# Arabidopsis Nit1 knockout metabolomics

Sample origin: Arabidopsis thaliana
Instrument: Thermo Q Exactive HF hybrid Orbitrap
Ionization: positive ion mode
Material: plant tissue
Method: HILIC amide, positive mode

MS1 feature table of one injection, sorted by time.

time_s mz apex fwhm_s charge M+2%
11 100.076 9.0e6 2 - -
20 100.076 9.5e6 6 - -
26 100.076 9.7e6 6 1 -
31 100.076 9.1e6 7 - -
49 100.076 9.5e6 33 - -
52 536.166 1.4e7 2 1 32
52 663.455 9.3e6 2 1 10
54 279.160 8.0e6 2 1 -
56 160.076 1.3e7 2 1 -
57 237.070 1.6e7 2 1 4
58 223.054 1.0e7 2 1 4
59 205.098 1.4e7 2 1 -
60 191.082 3.0e7 2 1 -
61 207.159 5.7e7 2 1 1
61 224.186 1.4e7 2 1 -
61 163.133 2.1e7 2 1 1
62 234.098 5.7e8 2 1 9
62 467.190 1.9e7 2 1 18
62 228.196 1.3e7 2 1 -
63 171.149 5.1e7 2 1 -
63 220.083 2.2e8 2 1 9
63 149.117 2.0e7 2 1 -
63 259.108 1.3e7 2 1 -
64 206.067 5.9e7 2 1 9
65 202.126 5.0e8 2 1 4
66 192.051 2.9e8 2 1 9
66 128.053 1.0e7 2 1 -
66 341.280 2.0e7 2 1 2
67 178.036 8.7e8 3 1 9
67 114.037 2.2e8 3 1 4
67 188.111 1.4e8 2 1 4
67 119.053 2.0e7 2 1 5
67 355.064 1.5e7 2 1 18
67 179.035 9.9e6 3 1 51
68 191.110 1.4e7 3 1 5
68 119.053 9.7e6 2 - -
68 144.048 1.0e7 2 1 4
69 174.095 9.1e7 2 1 4
69 100.076 9.8e6 2 - -
69 124.076 9.7e6 2 1 -
70 193.144 2.9e7 2 1 1
70 204.145 1.4e7 2 1 -
70 121.086 8.9e6 2 1 2
70 210.170 8.5e6 2 1 -
71 160.079 5.3e8 2 1 5
73 146.064 2.2e9 3 1 5
73 129.037 6.2e7 3 1 5
73 98.060 4.8e7 3 1 -
73 163.090 4.4e7 3 1 5
73 101.042 3.1e7 3 1 4
73 87.026 2.6e7 3 1 5
73 147.063 1.4e7 2 - -
73 168.046 1.2e7 3 1 -
73 291.120 1.1e7 2 1 -
73 61.011 8.3e6 2 - -
74 100.076 4.8e7 3 1 -
74 61.011 1.1e7 1 - -
75 132.048 6.6e7 3 1 4
76 205.097 9.5e6 2 1 -
77 764.532 1.1e7 2 1 16
78 117.102 2.7e7 2 1 -
78 114.092 3.0e7 2 1 -
81 374.064 8.4e6 2 1 -
81 336.108 1.3e8 2 1 2
81 353.135 5.0e7 2 1 2
81 268.013 3.5e7 2 1 13
81 193.126 1.2e7 2 - -
82 162.041 5.1e7 1 1 9
82 170.118 3.9e7 2 1 -
82 188.128 1.9e7 2 1 -
82 160.076 1.0e7 2 1 -
82 96.045 1.0e7 2 - -
82 323.124 5.7e7 2 1 -
82 306.098 3.0e7 2 1 -
82 210.008 2.7e7 2 1 13
82 265.104 2.7e7 2 - -
82 294.029 1.3e7 2 1 13
82 130.065 1.2e7 1 1 -
84 575.177 3.3e7 2 1 7
84 195.123 2.4e7 2 1 -
85 369.119 2.8e7 3 1 3
87 79.021 8.8e6 2 1 5
87 89.071 8.6e6 2 1 -
88 151.097 1.2e7 2 1 1
88 191.082 8.4e6 3 1 -
90 116.053 2.3e7 3 1 4
90 180.051 1.8e7 3 1 9
92 123.055 7.5e7 3 1 -
93 220.137 1.1e7 4 1 5
95 102.037 1.1e7 3 1 5
98 100.076 9.3e6 11 - -
99 144.982 5.2e7 3 1 45
101 186.222 1.2e8 2 1 1
106 100.076 9.1e6 19 - -
115 137.063 1.2e7 3 1 4
122 239.092 2.6e7 5 1 1
122 441.137 1.2e7 8 1 5
122 437.185 6.2e7 7 - -
122 457.111 1.3e7 7 1 7
124 436.182 2.9e8 7 - -
